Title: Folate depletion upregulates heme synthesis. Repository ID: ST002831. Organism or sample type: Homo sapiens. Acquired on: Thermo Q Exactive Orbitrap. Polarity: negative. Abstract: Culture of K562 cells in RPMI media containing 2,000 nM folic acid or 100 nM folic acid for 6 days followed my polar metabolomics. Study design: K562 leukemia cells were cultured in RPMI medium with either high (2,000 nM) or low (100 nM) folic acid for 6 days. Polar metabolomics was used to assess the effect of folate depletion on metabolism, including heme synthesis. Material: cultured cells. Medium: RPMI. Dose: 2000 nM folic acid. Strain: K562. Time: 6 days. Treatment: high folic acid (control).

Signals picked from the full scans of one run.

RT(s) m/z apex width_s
646 246.073 8.6e4 17
646 409.022 8.6e4 13
646 246.030 7.9e4 8
647 355.016 2.5e5 16
647 337.082 2.0e5 11
647 453.012 1.1e5 10
647 429.047 1.1e5 9
648 106.022 8.6e5 22
648 430.043 6.6e5 9
648 290.052 2.9e5 23
648 313.020 2.8e5 11
648 347.002 2.2e5 10
648 291.016 2.0e5 12
648 386.054 1.8e5 8
648 422.038 1.7e5 18
648 445.024 1.6e5 17
648 378.048 1.6e5 10
648 371.017 1.5e5 10
648 226.036 1.5e5 14
648 299.015 1.4e5 11
648 72.993 1.2e5 17
648 327.027 1.2e5 12
648 376.029 1.1e5 14
648 522.054 1.0e5 10
648 477.033 9.8e4 13
648 340.031 9.6e4 11
648 370.042 9.0e4 24
648 220.179 8.9e4 23
649 282.026 2.6e5 11
649 507.042 2.5e5 6
649 278.051 1.9e5 11
649 293.068 1.3e5 10
649 316.937 1.2e5 16
649 358.042 1.1e5 13
649 360.944 8.3e4 7
650 244.046 7.7e5 14
650 321.063 7.0e5 8
650 306.047 5.7e5 13
650 445.053 5.4e5 12
650 125.024 4.1e5 13
650 201.038 4.0e5 15
650 359.120 3.0e5 9
650 277.032 2.9e5 8
650 179.048 2.7e5 15
650 192.051 2.5e5 11
650 236.041 2.0e5 7
650 467.045 2.0e5 11
650 176.936 1.9e5 13
650 194.946 1.9e5 11
650 397.062 1.9e5 6
650 279.036 1.8e5 24
650 357.000 1.8e5 7
650 105.015 1.7e5 19
650 152.927 1.6e5 32
650 320.452 1.5e5 8
650 275.041 1.4e5 14
650 285.018 1.4e5 4
650 177.040 1.3e5 15
650 174.947 1.3e5 17
650 305.052 1.2e5 11
650 255.051 1.1e5 15
650 219.036 1.0e5 9
650 509.095 9.9e4 7
650 335.062 9.7e4 19
650 273.073 9.4e4 9
650 432.095 8.9e4 6
650 403.032 8.9e4 10
650 369.057 8.2e4 11
650 207.051 8.1e4 11
652 346.041 2.0e5 13
652 367.105 1.4e5 9
652 272.041 1.1e5 13
652 584.939 9.5e4 8
652 360.057 8.9e4 13
653 708.024 5.9e5 11
653 724.002 3.1e5 11
653 154.014 2.7e5 13
653 141.019 2.6e5 13
653 136.033 2.6e5 6
653 641.913 2.5e5 13
653 625.935 2.2e5 12
653 230.030 2.1e5 12
653 245.030 1.9e5 12
653 394.080 1.6e5 6
653 217.003 1.5e5 11
653 317.063 1.5e5 13
653 159.030 1.5e5 13
653 288.036 1.3e5 14
653 312.463 1.2e5 11
653 496.057 1.1e5 12
653 334.041 1.1e5 14
653 410.484 1.0e5 9
653 536.447 9.5e4 9
653 233.030 9.4e4 13
653 264.072 9.3e4 8
653 283.029 9.1e4 12
653 113.024 9.0e4 24
653 162.041 8.6e4 11
653 285.025 8.3e4 31
653 394.901 8.3e4 13
653 143.035 8.0e4 9
653 633.968 8.0e4 9
653 154.999 8.0e4 30
654 353.036 6.3e5 10
654 291.036 5.8e5 14
654 361.496 3.7e5 9
654 338.073 1.4e5 10
654 342.522 1.4e5 8
654 386.073 1.2e5 13
655 271.464 8.0e5 11
655 146.009 5.1e5 11
655 264.473 4.9e5 14
655 394.068 3.8e5 6
655 210.041 3.5e5 13
655 545.967 3.5e5 13
655 247.046 3.4e5 9
655 353.507 3.4e5 10
655 535.947 3.0e5 10
655 535.036 3.0e5 11
655 525.463 3.0e5 10
655 261.025 2.9e5 16
655 789.450 2.5e5 9
655 229.035 2.4e5 22
655 158.925 2.3e5 15
655 252.490 2.2e5 7
655 408.881 2.0e5 10
655 463.969 1.7e5 12
655 303.036 1.4e5 10
655 203.067 1.3e5 13
655 290.036 1.3e5 14
655 271.965 1.3e5 5
655 797.437 1.2e5 9
655 300.036 1.1e5 14
655 126.499 1.1e5 13
655 292.067 1.1e5 5
655 439.051 9.3e4 6
655 234.062 9.0e4 11
655 270.025 8.9e4 9
655 323.079 8.4e4 10
655 256.046 8.2e4 10
655 170.997 7.9e4 13
656 517.473 4.7e5 10
656 392.904 3.8e5 14
656 318.047 3.4e5 23
656 497.054 1.5e5 8
656 248.041 1.4e5 14
656 558.912 1.2e5 14
656 348.026 1.1e5 20
657 134.047 6.7e5 15
657 117.019 3.4e5 24
657 505.948 3.2e5 13
657 460.053 2.4e5 9
657 119.035 2.2e5 13
657 505.937 1.3e5 11
658 554.492 1.2e5 10
659 349.022 4.2e5 22
659 426.982 3.0e5 12
659 191.020 2.6e5 19
659 346.056 1.6e5 15
659 546.502 1.5e5 13
659 792.049 1.5e5 13
659 204.051 1.5e5 11
659 118.014 1.4e5 15
659 278.951 1.3e5 11
659 375.475 1.2e5 9
661 244.961 3.0e5 12
661 88.988 2.6e5 15
661 219.015 2.0e5 26
661 379.032 1.6e5 14
661 135.038 1.0e5 9
661 205.983 8.1e4 11
662 602.994 1.1e5 12
663 350.041 3.8e5 28
663 247.009 3.4e5 14
663 305.062 2.8e5 21
663 415.036 2.6e5 16
663 751.962 2.0e5 15
663 282.522 2.0e5 12
663 271.999 1.9e5 12
663 587.030 1.8e5 13
663 735.985 1.3e5 15
663 493.071 1.1e5 10
663 101.061 1.1e5 554
663 453.020 9.4e4 11
663 527.065 8.1e4 17
665 438.982 2.1e5 12
666 135.024 4.4e5 13
666 308.978 2.1e5 12
666 157.011 1.5e5 17
666 186.514 1.3e5 13
666 135.013 8.1e4 15
667 423.052 2.1e5 15
667 344.026 1.3e5 18
668 228.996 3.7e5 13
668 289.115 3.7e5 11
668 203.020 3.6e5 15
668 353.047 1.9e5 9
668 135.037 1.8e5 19
668 479.109 1.7e5 25
668 188.020 1.6e5 15
